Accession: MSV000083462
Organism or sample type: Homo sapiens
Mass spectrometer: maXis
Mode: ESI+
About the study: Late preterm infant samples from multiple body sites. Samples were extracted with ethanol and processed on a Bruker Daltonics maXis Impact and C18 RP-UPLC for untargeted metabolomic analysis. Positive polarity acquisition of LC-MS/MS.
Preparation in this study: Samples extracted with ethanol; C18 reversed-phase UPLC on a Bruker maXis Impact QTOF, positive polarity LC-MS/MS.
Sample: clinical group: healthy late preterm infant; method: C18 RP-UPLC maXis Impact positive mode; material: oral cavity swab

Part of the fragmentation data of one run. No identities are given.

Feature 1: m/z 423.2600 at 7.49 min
# ProductMz, rel. int.
134.9869, 12.4
152.9979, 43.9
162.9824, 35.4
180.9932, 100.0
181.9968, 4.3
199.0041, 14.0
237.0572, 4.2

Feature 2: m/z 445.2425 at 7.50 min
# ProductMz, rel. int.
179.0715, 7.4
259.0394, 6.4
315.1034, 7.5
333.1145, 5.3
389.1786, 11.1
443.3444, 100.0
445.2426, 24.2

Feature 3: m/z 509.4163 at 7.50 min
# ProductMz, rel. int.
71.0883, 6.4
85.1040, 15.4
89.0626, 64.6
133.0884, 67.7
177.1154, 25.3
180.9933, 5.6
183.2143, 6.7
274.1837, 5.7
296.1992, 100.0
296.7004, 29.6
297.2006, 8.0
327.2093, 6.0
441.1678, 5.8
507.3247, 6.3

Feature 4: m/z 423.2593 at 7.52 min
# ProductMz, rel. int.
134.9867, 12.0
152.9976, 45.4
162.9822, 35.5
180.9930, 100.0
181.9966, 4.3
199.0037, 14.2
237.0565, 4.2

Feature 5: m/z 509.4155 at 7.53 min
# ProductMz, rel. int.
71.0897, 9.0
85.1045, 19.5
89.0620, 89.8
133.0885, 100.0
134.0924, 6.8
177.1146, 34.6
183.2143, 8.0
205.0957, 6.3
274.1842, 9.1
296.1988, 80.3
296.7016, 25.2
327.2078, 8.8
441.1646, 8.2
507.3216, 10.7

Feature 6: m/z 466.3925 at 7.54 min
# ProductMz, rel. int.
71.0893, 12.5
85.1038, 26.9
89.0625, 100.0
133.0886, 92.4
134.0910, 8.8
152.9973, 10.8
161.0685, 14.1
162.9819, 12.9
177.1153, 36.8
180.9925, 66.2
199.0040, 15.8
239.1519, 11.0
252.1721, 37.0
283.1813, 12.8

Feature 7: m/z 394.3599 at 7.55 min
# ProductMz, rel. int.
71.0884, 10.5
85.1045, 21.3
89.0620, 94.7
107.0724, 8.3
133.0885, 100.0
134.0926, 9.5
151.0999, 34.1
157.1057, 11.7
159.1202, 8.6
177.1145, 18.3
195.1261, 85.3
230.1515, 8.5
377.3307, 19.7
378.3456, 8.5

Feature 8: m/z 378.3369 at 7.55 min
# ProductMz, rel. int.
71.0893, 17.9
85.1041, 22.3
89.0619, 100.0
90.0652, 7.5
107.0720, 8.5
133.0881, 65.5
134.0937, 5.8
145.1033, 6.0
147.1180, 6.4
151.0996, 10.9
159.1190, 4.9
177.1152, 14.6
195.1253, 37.5
228.9832, 4.8

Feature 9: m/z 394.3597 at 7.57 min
# ProductMz, rel. int.
71.0884, 17.4
85.1040, 26.8
89.0622, 90.8
107.0729, 8.6
107.0869, 8.5
109.1043, 7.5
127.1500, 7.2
133.0877, 100.0
151.0997, 24.6
159.1187, 11.1
177.1149, 17.4
195.1261, 70.2
230.1585, 9.8
377.3373, 15.4

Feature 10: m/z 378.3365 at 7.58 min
# ProductMz, rel. int.
71.0874, 10.5
85.1034, 32.5
87.0447, 4.1
89.0626, 100.0
97.1042, 5.3
107.0724, 4.2
133.0886, 51.0
151.0998, 7.9
177.1157, 14.9
195.1253, 42.2
196.1319, 4.1
230.1578, 5.1

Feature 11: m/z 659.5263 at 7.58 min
# ProductMz, rel. int.
85.1042, 8.2
89.0622, 54.3
127.1500, 7.1
133.0882, 100.0
134.0915, 6.9
177.1148, 53.7
183.2139, 15.6
221.1417, 12.6
271.2677, 10.6
315.2948, 9.1
459.2877, 12.7
641.4954, 22.0
642.4962, 10.2
659.5281, 10.2

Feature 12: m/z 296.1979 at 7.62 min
# ProductMz, rel. int.
139.0541, 12.2
145.0182, 13.9
161.0687, 28.9
163.0288, 31.3
181.0419, 24.1
183.0796, 22.3
189.0479, 14.1
205.0941, 31.0
207.0574, 47.9
225.0683, 14.5
233.0730, 34.3
251.0829, 57.6
277.1010, 42.7
296.1988, 100.0

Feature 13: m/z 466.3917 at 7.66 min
# ProductMz, rel. int.
71.0869, 5.4
83.0890, 5.7
85.1041, 19.9
89.0623, 100.0
99.1182, 5.0
127.1502, 5.7
133.0878, 79.3
135.1204, 6.1
177.1147, 22.4
183.2134, 5.7
195.1239, 5.2
239.1528, 4.9
283.1775, 9.1
464.3159, 5.1

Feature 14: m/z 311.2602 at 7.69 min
# ProductMz, rel. int.
105.0349, 38.1
125.0977, 4.1
149.0617, 100.0
311.2612, 35.2

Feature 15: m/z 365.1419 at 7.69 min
# ProductMz, rel. int.
126.0478, 6.0
151.0980, 5.0
207.0587, 6.2
233.0717, 6.3
243.1034, 6.5
251.0831, 11.0
277.1050, 5.2
362.2435, 7.9
362.7396, 12.6
365.1416, 100.0

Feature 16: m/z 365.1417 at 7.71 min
# ProductMz, rel. int.
207.0573, 7.7
243.1031, 5.1
275.1907, 5.2
362.7383, 7.5
365.1401, 100.0

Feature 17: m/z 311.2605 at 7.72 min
# ProductMz, rel. int.
81.0719, 6.1
95.0883, 6.7
105.0361, 40.0
107.0880, 10.2
109.1047, 7.9
125.0983, 4.3
149.0617, 100.0
149.1316, 5.2
153.1296, 5.4
237.1874, 6.5
293.2563, 6.0
311.2629, 33.5

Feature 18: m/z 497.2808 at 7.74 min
# ProductMz, rel. int.
85.1035, 2.5
89.0618, 5.9
133.0879, 7.9
177.1157, 4.4
283.1814, 3.2
293.1400, 1.9
367.1433, 2.6
395.2127, 5.7
441.2162, 15.2
442.2157, 3.1
443.3444, 1.9
494.5717, 2.1
495.3669, 2.6
497.2804, 100.0

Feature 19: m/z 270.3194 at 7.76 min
# ProductMz, rel. int.
71.0882, 5.1
85.1042, 11.4
86.1093, 4.2
268.1684, 5.0
270.3195, 100.0

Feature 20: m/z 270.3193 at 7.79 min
# ProductMz, rel. int.
71.0880, 14.9
85.1023, 9.5
155.0916, 3.1
270.3186, 100.0

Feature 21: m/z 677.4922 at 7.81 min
# ProductMz, rel. int.
337.1090, 14.9
338.1117, 1.9
365.1414, 27.9
366.1448, 5.8
675.4745, 1.1
677.4924, 100.0

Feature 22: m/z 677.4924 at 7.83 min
# ProductMz, rel. int.
337.1096, 18.0
338.1132, 2.5
365.1413, 35.8
366.1451, 7.1
677.4933, 100.0

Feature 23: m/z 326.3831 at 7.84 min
# ProductMz, rel. int.
184.2084, 2.6
186.2238, 21.4
187.2273, 3.1
326.3830, 100.0

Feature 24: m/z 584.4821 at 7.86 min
# ProductMz, rel. int.
71.0898, 12.6
85.1041, 14.2
89.0615, 60.0
133.0877, 100.0
177.1149, 59.6
197.2302, 12.1
270.3183, 27.6
285.2818, 10.1
371.2333, 23.4
558.0304, 15.2
567.4595, 17.0
568.4652, 10.7
582.4109, 8.6
584.4826, 14.4

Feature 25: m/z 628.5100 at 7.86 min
# ProductMz, rel. int.
85.1031, 14.7
89.0621, 74.3
133.0885, 100.0
149.0615, 20.4
177.1131, 40.9
261.1102, 9.8
285.2831, 10.0
325.2048, 21.0
337.1061, 16.7
409.1299, 10.0
415.2617, 21.3
611.4803, 26.0
625.0519, 25.5
628.5131, 19.5

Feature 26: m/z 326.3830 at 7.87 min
# ProductMz, rel. int.
184.2079, 2.3
186.2240, 22.3
187.2275, 2.6
326.3830, 100.0

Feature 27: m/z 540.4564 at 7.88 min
# ProductMz, rel. int.
85.1040, 17.3
89.0610, 65.8
117.0943, 20.5
133.0872, 100.0
134.0918, 10.2
177.1138, 56.6
197.2282, 11.5
221.1396, 14.9
239.1564, 7.1
283.1762, 18.5
327.2064, 48.7
340.3206, 12.7
523.4282, 17.5
537.3780, 9.8

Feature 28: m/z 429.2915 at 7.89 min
# ProductMz, rel. int.
107.0881, 5.9
125.0608, 9.8
125.0972, 28.4
135.0828, 9.7
151.0769, 56.1
152.0814, 10.5
179.0727, 67.7
180.0786, 9.1
197.0830, 53.2
198.0858, 8.1
207.0682, 17.4
225.0779, 100.0
226.0827, 9.2
427.3454, 99.8

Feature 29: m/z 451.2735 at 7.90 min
# ProductMz, rel. int.
85.1004, 2.4
89.0613, 3.6
109.1038, 2.5
121.1001, 2.5
133.0896, 8.7
135.1181, 2.1
205.1585, 2.3
233.1580, 2.1
239.1523, 4.0
395.2119, 10.7
396.2131, 1.9
448.3162, 2.4
449.3191, 3.0
451.2733, 100.0

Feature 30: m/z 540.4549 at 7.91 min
# ProductMz, rel. int.
89.0624, 90.6
95.0867, 13.4
115.0766, 12.1
117.0916, 15.5
133.0871, 100.0
155.1844, 12.2
175.1324, 16.9
177.1144, 52.8
197.2286, 16.8
313.2046, 12.4
327.2037, 42.2
447.3081, 13.7
505.3422, 12.6
523.4354, 22.8

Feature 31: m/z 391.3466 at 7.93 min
# ProductMz, rel. int.
81.0727, 39.6
95.0871, 24.1
105.0727, 23.7
107.0879, 22.6
109.1036, 27.1
131.0874, 27.4
133.1038, 44.5
145.1031, 87.2
147.1181, 50.7
157.1028, 28.4
159.1195, 100.0
161.1346, 20.9
173.1354, 20.7
199.1481, 23.9

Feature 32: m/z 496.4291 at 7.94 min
# ProductMz, rel. int.
85.1038, 31.7
89.0618, 74.0
121.1020, 14.3
133.0874, 100.0
154.0879, 23.9
213.0802, 15.3
283.1775, 50.7
285.1830, 14.3
439.2022, 22.3
479.3959, 16.4
493.3179, 20.6
493.3592, 32.8
494.3648, 27.7
494.5734, 42.3

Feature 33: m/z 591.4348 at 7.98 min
# ProductMz, rel. int.
411.3680, 100.0
412.3716, 32.3
413.3753, 4.0
589.4374, 28.8

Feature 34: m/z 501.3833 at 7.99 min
# ProductMz, rel. int.
95.0875, 1.3
121.0674, 0.7
137.1016, 0.5
165.0916, 0.9
331.2252, 0.6
337.1614, 0.6
387.2500, 0.6
411.3725, 1.3
412.3752, 0.6
483.3456, 0.5
499.3635, 1.1
501.3834, 100.0

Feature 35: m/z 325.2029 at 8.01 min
# ProductMz, rel. int.
98.9776, 7.4
158.9982, 6.6
186.2235, 100.0
187.2263, 9.2
207.0567, 6.9
269.1348, 7.3
325.2042, 51.3

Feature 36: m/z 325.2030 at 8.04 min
# ProductMz, rel. int.
95.0874, 13.3
105.0367, 16.9
109.1018, 15.9
136.9998, 14.3
186.2251, 100.0
187.2259, 15.9
233.0698, 14.4

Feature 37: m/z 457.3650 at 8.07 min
# ProductMz, rel. int.
161.1353, 4.7
175.1516, 4.2
421.3519, 38.5
422.3556, 11.8
437.3469, 16.5
438.3513, 4.2
439.3618, 12.6
440.3651, 4.7
455.3578, 100.0

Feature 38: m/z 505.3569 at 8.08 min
# ProductMz, rel. int.
101.0617, 1.5
127.0371, 1.2
156.0761, 1.1
189.0943, 0.9
337.1634, 2.4
338.1662, 1.1
377.2006, 1.0
501.3948, 1.6
502.3266, 1.7
502.3867, 14.1
503.3528, 3.4
503.3904, 4.8
503.8505, 0.9
505.3570, 100.0

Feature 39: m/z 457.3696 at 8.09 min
# ProductMz, rel. int.
121.1022, 5.1
133.1035, 5.0
161.1332, 5.0
173.1342, 4.8
187.1507, 5.6
215.1448, 7.8
403.3449, 4.6
421.3527, 48.6
422.3554, 16.8
437.3466, 17.4
438.3479, 5.2
439.3618, 17.8
440.3673, 6.3
455.3578, 100.0

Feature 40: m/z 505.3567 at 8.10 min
# ProductMz, rel. int.
502.3862, 90.3
503.3902, 25.3
505.3562, 100.0

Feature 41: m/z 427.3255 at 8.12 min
# ProductMz, rel. int.
95.0879, 25.4
107.0882, 20.0
135.1168, 31.6
145.1046, 19.1
159.1191, 29.7
243.1773, 20.8
311.2445, 23.3
339.2769, 36.1
340.2782, 81.6
381.3240, 100.0
409.3138, 23.7
410.3216, 25.1
424.4934, 32.1
425.4957, 20.2

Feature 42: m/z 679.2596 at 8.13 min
# ProductMz, rel. int.
184.0751, 14.6
337.1089, 48.1
338.1128, 8.2
365.1410, 100.0
366.1444, 21.6
514.4168, 5.7
677.4919, 8.8

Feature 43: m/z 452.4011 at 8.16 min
# ProductMz, rel. int.
85.1029, 15.0
89.0622, 38.0
121.1022, 13.6
133.0864, 29.0
161.1330, 13.2
177.1179, 21.3
305.2541, 17.1
389.3448, 16.1
417.3398, 32.5
418.3439, 10.3
435.3597, 10.0
437.3456, 10.6
449.3078, 100.0
450.3138, 32.9

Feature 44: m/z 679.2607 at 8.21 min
# ProductMz, rel. int.
184.0752, 7.2
337.1085, 47.7
338.1111, 7.0
365.1407, 100.0
366.1443, 19.8
677.4826, 5.2

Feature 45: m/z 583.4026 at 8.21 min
# ProductMz, rel. int.
162.9810, 3.2
180.9912, 19.5
199.0026, 2.9
219.0061, 3.0
235.0012, 12.2
236.0048, 4.7
244.9878, 7.0
262.9975, 36.1
264.0014, 17.6
265.0029, 5.2
291.0675, 3.4
320.0658, 3.2
558.0221, 4.8
583.4023, 100.0

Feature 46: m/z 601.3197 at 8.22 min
# ProductMz, rel. int.
177.0310, 2.6
179.0700, 11.9
259.0368, 14.4
315.1007, 37.5
316.1032, 5.3
443.1847, 3.4
471.1823, 9.5
499.2497, 10.6
501.2646, 4.2
527.2456, 14.7
528.2510, 3.9
545.2559, 15.2
546.2599, 4.5
601.3196, 100.0

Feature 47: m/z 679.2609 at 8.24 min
# ProductMz, rel. int.
101.0726, 4.1
184.0750, 5.2
337.1077, 44.7
338.1132, 10.5
365.1403, 100.0
366.1438, 18.6
677.4836, 5.9

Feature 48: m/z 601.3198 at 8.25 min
# ProductMz, rel. int.
177.0306, 3.0
179.0699, 13.4
259.0369, 15.9
315.1006, 40.4
316.1039, 4.8
443.1874, 4.1
471.1811, 10.3
499.2496, 10.8
501.2646, 4.3
527.2453, 15.6
528.2486, 4.8
545.2565, 15.8
546.2596, 4.1
601.3200, 100.0

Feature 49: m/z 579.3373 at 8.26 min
# ProductMz, rel. int.
152.9966, 6.8
162.9806, 7.4
180.9915, 48.2
199.0023, 9.1
216.9917, 7.5
219.0072, 9.2
235.0023, 33.1
237.0548, 9.5
244.9866, 20.1
262.9978, 100.0
264.0013, 9.0
319.0611, 13.4
375.1254, 5.1
449.1993, 6.6

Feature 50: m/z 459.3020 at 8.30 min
# ProductMz, rel. int.
119.0871, 4.9
121.1034, 5.5
127.0414, 30.4
151.0016, 10.8
153.0202, 18.0
169.0141, 16.7
171.0303, 12.3
197.0093, 15.3
199.0258, 44.6
200.0318, 8.6
217.0368, 7.2
297.2247, 4.3
441.3483, 5.7
457.3560, 100.0

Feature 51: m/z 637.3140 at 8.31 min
# ProductMz, rel. int.
147.1187, 7.9
239.0491, 4.4
337.0275, 26.1
393.0908, 38.4
394.0934, 6.1
469.1226, 5.3
525.1865, 30.6
526.1914, 8.6
581.2504, 100.0
582.2538, 33.0
583.2570, 6.2
637.3141, 36.1

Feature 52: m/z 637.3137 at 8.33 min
# ProductMz, rel. int.
147.1183, 8.9
239.0497, 5.0
325.2011, 5.5
337.0271, 27.7
393.0908, 39.4
394.0945, 7.3
469.1215, 5.5
525.1871, 31.2
526.1907, 8.4
581.2505, 100.0
582.2532, 31.3
583.2565, 5.8
637.3139, 31.2

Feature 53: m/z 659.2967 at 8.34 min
# ProductMz, rel. int.
125.0976, 2.0
147.1209, 2.3
159.1197, 1.9
317.1786, 2.3
345.1917, 2.4
601.3164, 2.4
657.4619, 15.0
659.2975, 100.0

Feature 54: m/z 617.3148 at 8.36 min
# ProductMz, rel. int.
179.0702, 10.0
259.0370, 10.4
269.1380, 19.7
315.1010, 28.7
389.1724, 10.4
393.9758, 18.5
415.9778, 11.5
455.9940, 17.4
476.0001, 20.9
477.9949, 33.9
540.0125, 97.4
558.0233, 33.0
561.2503, 10.7
617.3141, 100.0

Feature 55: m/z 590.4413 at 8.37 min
# ProductMz, rel. int.
117.0921, 57.1
143.0350, 51.7
175.1343, 39.0
180.9897, 21.7
209.0601, 25.5
245.1051, 21.7
295.1562, 24.9
323.1496, 43.6
379.2126, 67.0
397.2237, 64.3
411.3671, 44.1
533.2563, 37.7
587.4207, 100.0
588.4174, 39.8

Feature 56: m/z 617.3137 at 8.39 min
# ProductMz, rel. int.
179.0689, 11.0
259.0370, 12.3
269.1385, 20.8
315.1001, 32.0
331.9561, 10.8
389.1748, 16.5
393.9738, 15.6
415.9759, 12.4
455.9923, 14.4
475.9969, 17.4
477.9929, 34.8
540.0110, 86.1
558.0228, 31.8
617.3137, 100.0

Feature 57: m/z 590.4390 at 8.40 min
# ProductMz, rel. int.
87.0464, 6.2
108.0879, 5.5
115.0776, 5.7
117.0921, 18.6
137.1079, 4.6
157.1238, 6.7
175.1346, 8.1
180.9905, 8.8
379.2110, 4.6
397.2270, 8.1
411.3631, 8.5
533.2587, 5.8
587.4205, 100.0
588.4245, 38.3

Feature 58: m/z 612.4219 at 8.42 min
# ProductMz, rel. int.
117.0926, 2.8
175.1342, 2.8
180.9903, 7.4
259.0367, 3.1
269.1378, 7.4
283.2655, 2.6
315.0999, 7.0
317.1777, 3.8
389.1767, 3.2
505.3380, 3.1
561.2522, 3.0
609.3311, 3.8
609.4053, 4.5
612.4216, 100.0

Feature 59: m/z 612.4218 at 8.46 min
# ProductMz, rel. int.
117.0931, 2.5
149.0601, 1.7
175.1266, 1.8
315.1042, 4.4
317.1720, 3.1
389.2516, 2.2
427.3629, 3.0
447.2959, 3.3
505.3367, 1.6
545.2570, 2.5
609.3632, 2.6
609.4089, 4.8
610.4406, 2.4
612.4221, 100.0

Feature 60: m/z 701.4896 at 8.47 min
# ProductMz, rel. int.
133.0871, 0.6
184.0745, 3.3
261.1080, 0.6
309.2833, 2.3
310.2874, 1.7
311.2904, 1.2
335.2292, 0.6
365.1391, 1.1
699.3314, 0.7
699.4441, 0.9
699.4844, 0.9
701.4902, 100.0

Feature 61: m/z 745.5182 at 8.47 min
# ProductMz, rel. int.
184.0751, 7.7
309.2805, 2.1
310.2841, 2.8
311.2853, 1.1
337.1120, 0.6
365.1393, 0.7
431.3069, 0.6
603.5410, 5.9
604.5449, 2.2
605.5501, 1.0
742.4777, 0.6
743.4136, 0.8
743.5080, 1.5
745.5165, 100.0

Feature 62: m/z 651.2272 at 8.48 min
# ProductMz, rel. int.
309.2800, 11.8
337.1076, 100.0
338.1107, 18.6

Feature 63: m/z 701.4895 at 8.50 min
# ProductMz, rel. int.
133.0894, 0.9
184.0743, 4.5
309.2809, 1.4
310.2888, 1.0
311.2915, 0.7
337.2780, 0.6
365.1405, 1.3
439.3826, 0.8
698.4677, 0.7
699.3421, 0.8
699.3966, 0.8
699.4650, 1.5
699.5032, 1.2
701.4902, 100.0

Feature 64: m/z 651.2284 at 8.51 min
# ProductMz, rel. int.
309.2816, 52.3
310.2851, 10.1
337.1081, 100.0
338.1122, 23.3

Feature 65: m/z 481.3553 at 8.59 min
# ProductMz, rel. int.
85.0673, 1.7
97.1026, 1.8
180.9891, 2.5
478.3424, 6.2
479.3374, 3.2
481.3561, 100.0

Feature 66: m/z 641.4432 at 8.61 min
# ProductMz, rel. int.
117.0925, 2.7
157.1034, 1.5
175.1353, 1.7
227.1297, 1.4
297.2803, 1.5
325.2016, 4.8
337.1077, 4.8
389.2542, 1.9
447.3002, 1.7
505.3418, 1.3
638.4286, 1.3
639.3940, 1.2
639.4313, 1.3
641.4431, 100.0

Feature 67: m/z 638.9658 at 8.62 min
# ProductMz, rel. int.
117.0921, 100.0
157.1239, 36.3
175.1347, 66.1
186.1259, 42.6
297.2800, 37.5
325.2005, 97.0
337.1092, 96.2
389.2529, 56.4
447.2953, 55.5
505.3353, 34.3
563.3859, 29.5
621.4224, 38.4
635.4227, 56.8
637.4085, 29.3

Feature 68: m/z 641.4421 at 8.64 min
# ProductMz, rel. int.
117.0930, 2.8
149.0619, 1.2
175.1359, 1.9
186.1265, 1.2
325.2020, 5.1
331.2077, 1.9
337.1060, 4.4
389.2553, 2.2
447.2945, 1.9
505.3385, 1.8
563.3783, 1.8
621.4244, 1.8
638.4395, 1.8
641.4425, 100.0

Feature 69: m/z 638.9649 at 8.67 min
# ProductMz, rel. int.
115.0750, 19.9
117.0916, 68.5
157.1238, 17.4
175.1333, 21.5
325.2007, 100.0
337.1064, 76.2
338.1092, 26.0
389.2541, 39.0
447.2966, 18.0
505.3367, 22.4
621.4167, 20.5
635.4218, 72.1
636.4244, 65.3
637.4251, 44.7

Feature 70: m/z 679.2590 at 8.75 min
# ProductMz, rel. int.
337.1076, 49.8
338.1099, 10.7
365.1389, 100.0
366.1430, 22.4
367.1427, 4.7
677.4567, 4.7

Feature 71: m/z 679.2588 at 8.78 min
# ProductMz, rel. int.
337.1080, 47.1
338.1112, 8.9
365.1392, 100.0
366.1422, 22.4
367.1467, 4.3
677.4610, 4.7

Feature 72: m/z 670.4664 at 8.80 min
# ProductMz, rel. int.
117.0914, 3.3
175.1357, 2.1
233.1729, 1.1
313.2006, 1.8
325.2026, 3.5
331.2117, 1.1
365.1375, 1.8
389.2575, 2.7
447.2993, 2.9
505.3421, 1.9
667.4594, 2.2
667.5149, 3.1
668.5220, 1.8
670.4648, 100.0

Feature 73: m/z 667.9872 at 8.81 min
# ProductMz, rel. int.
117.0916, 100.0
175.1330, 81.6
313.2011, 41.0
325.2011, 64.9
365.1409, 85.5
389.2537, 79.5
447.2966, 92.9
505.3413, 74.9
563.3812, 59.4
621.4230, 48.7
664.4801, 43.7
665.4310, 77.6
665.4911, 66.6
666.4405, 39.9

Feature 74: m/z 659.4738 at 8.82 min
# ProductMz, rel. int.
115.0777, 26.2
117.0920, 100.0
157.1234, 24.7
175.1338, 53.6
233.1772, 36.2
313.2010, 23.9
331.2134, 28.1
389.2540, 51.2
447.2979, 66.7
505.3395, 48.8
563.3854, 38.1
621.4243, 30.4
657.4975, 28.5
659.4741, 50.2

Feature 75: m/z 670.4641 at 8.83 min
# ProductMz, rel. int.
117.0923, 2.8
157.1023, 1.5
175.1344, 1.6
186.1242, 1.2
331.2094, 1.4
365.1363, 1.8
389.2529, 1.9
407.2102, 1.3
447.3014, 2.3
505.3380, 1.8
563.3834, 1.8
621.4253, 1.3
667.5123, 1.7
670.4645, 100.0

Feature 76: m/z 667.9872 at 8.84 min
# ProductMz, rel. int.
117.0927, 72.3
157.1066, 39.4
175.1338, 100.0
186.1250, 42.6
233.1747, 56.5
313.2026, 45.6
365.1385, 36.0
389.2540, 63.9
447.2965, 92.6
505.3414, 78.4
563.3806, 56.2
621.4235, 53.4
665.4365, 35.6
665.5001, 40.7

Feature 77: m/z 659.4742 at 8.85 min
# ProductMz, rel. int.
99.0821, 22.3
115.0761, 23.7
117.0924, 100.0
175.1342, 59.7
233.1766, 31.7
313.2026, 24.3
331.2135, 31.0
389.2554, 61.8
447.2975, 65.4
505.3407, 59.2
563.3825, 40.1
621.4250, 35.2
657.4969, 21.7
659.4764, 39.2

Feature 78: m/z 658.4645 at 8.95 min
# ProductMz, rel. int.
115.0766, 100.0
117.0944, 16.5
185.1165, 16.3
227.1296, 16.2
305.0666, 14.5
311.1834, 25.4
387.2355, 33.0
445.2824, 28.0
447.3029, 14.1
503.3231, 17.4
561.3677, 14.1
655.4381, 40.8
655.9455, 20.8
656.4529, 23.8

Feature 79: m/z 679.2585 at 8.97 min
# ProductMz, rel. int.
337.1069, 45.2
338.1102, 9.1
365.1385, 100.0
366.1435, 21.4

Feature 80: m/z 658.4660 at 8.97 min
# ProductMz, rel. int.
115.0761, 53.0
117.0928, 8.5
311.1852, 13.1
311.2946, 9.4
312.3026, 16.0
387.2401, 10.3
445.2824, 11.2
485.3103, 9.2
503.3221, 8.4
619.4127, 9.1
655.4408, 100.0
655.9402, 63.8
656.4506, 30.4
656.9417, 10.6

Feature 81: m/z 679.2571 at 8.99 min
# ProductMz, rel. int.
108.0875, 4.2
117.0921, 5.1
175.1339, 4.4
337.1069, 45.5
338.1118, 10.2
365.1389, 100.0
366.1412, 23.1

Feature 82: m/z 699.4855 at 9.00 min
# ProductMz, rel. int.
117.0922, 4.0
157.1069, 1.5
175.1341, 3.9
311.2950, 3.0
339.2918, 1.4
371.2489, 1.1
389.2530, 2.7
447.2971, 2.6
505.3388, 2.5
563.3806, 2.6
621.4244, 1.4
679.4688, 1.3
697.4666, 1.5
699.4851, 100.0

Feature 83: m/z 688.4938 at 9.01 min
# ProductMz, rel. int.
117.0918, 100.0
157.1054, 25.7
157.1219, 29.2
175.1342, 72.6
233.1773, 36.3
331.2116, 27.7
389.2536, 59.9
447.2969, 72.6
505.3405, 54.8
563.3815, 43.1
621.4279, 40.2
679.4634, 35.3
686.4561, 92.9
686.9599, 58.5

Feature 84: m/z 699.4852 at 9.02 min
# ProductMz, rel. int.
117.0920, 4.2
157.1049, 1.2
175.1339, 3.1
186.1249, 1.4
233.1757, 1.4
313.2010, 0.9
389.2514, 2.5
447.2949, 2.8
505.3366, 2.7
563.3827, 2.8
621.4264, 1.7
679.4675, 1.7
696.4642, 1.2
699.4847, 100.0

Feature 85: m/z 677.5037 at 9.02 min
# ProductMz, rel. int.
87.0454, 5.5
108.0871, 6.5
115.0769, 4.2
117.0919, 8.2
157.1237, 5.0
175.1339, 5.4
337.1071, 40.8
338.1103, 6.9
365.1386, 100.0
366.1425, 16.7

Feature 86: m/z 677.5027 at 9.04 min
# ProductMz, rel. int.
87.0462, 5.6
99.0815, 4.2
108.0872, 8.7
115.0773, 4.9
117.0924, 12.2
157.1238, 6.8
175.1341, 8.0
337.1066, 50.1
338.1102, 7.4
365.1382, 100.0
366.1417, 19.9

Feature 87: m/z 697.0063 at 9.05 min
# ProductMz, rel. int.
117.0918, 40.6
157.1053, 21.5
175.1341, 47.0
186.1242, 21.1
233.1761, 28.8
389.2533, 31.7
447.2960, 43.5
505.3424, 44.1
563.3807, 32.1
621.4240, 17.4
679.4678, 22.5
693.4621, 100.0
694.4650, 85.7
695.4686, 41.2

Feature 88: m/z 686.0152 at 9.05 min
# ProductMz, rel. int.
99.0820, 22.9
115.0757, 35.7
117.0917, 100.0
157.1249, 34.2
175.1332, 77.2
186.1262, 21.6
233.1768, 38.2
313.1985, 21.3
389.2523, 70.0
447.2958, 80.6
505.3415, 60.5
563.3803, 58.6
621.4221, 54.0
679.4704, 36.3

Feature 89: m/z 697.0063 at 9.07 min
# ProductMz, rel. int.
115.0768, 28.9
117.0917, 58.2
157.1035, 25.5
175.1342, 37.4
186.1264, 28.4
233.1772, 34.1
389.2538, 40.5
447.2974, 47.5
505.3475, 54.7
563.3818, 36.2
621.4271, 25.8
693.4592, 100.0
694.4641, 72.4
695.4720, 39.6

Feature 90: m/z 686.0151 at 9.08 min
# ProductMz, rel. int.
115.0762, 92.9
117.0920, 100.0
157.1237, 47.9
175.1331, 89.4
233.1744, 46.3
331.2109, 35.0
389.2527, 77.6
445.2822, 27.9
447.2971, 86.6
448.2993, 30.6
505.3369, 62.7
563.3812, 64.6
621.4237, 43.5
679.4689, 57.2

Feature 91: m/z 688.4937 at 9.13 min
# ProductMz, rel. int.
115.0769, 100.0
117.0920, 38.2
157.1233, 19.8
175.1353, 19.9
185.1165, 21.6
311.1863, 16.4
387.2380, 33.7
445.2812, 36.3
503.3241, 19.6
505.3354, 17.0
561.3650, 16.5
684.9625, 16.0
685.8240, 17.4
686.3312, 24.7
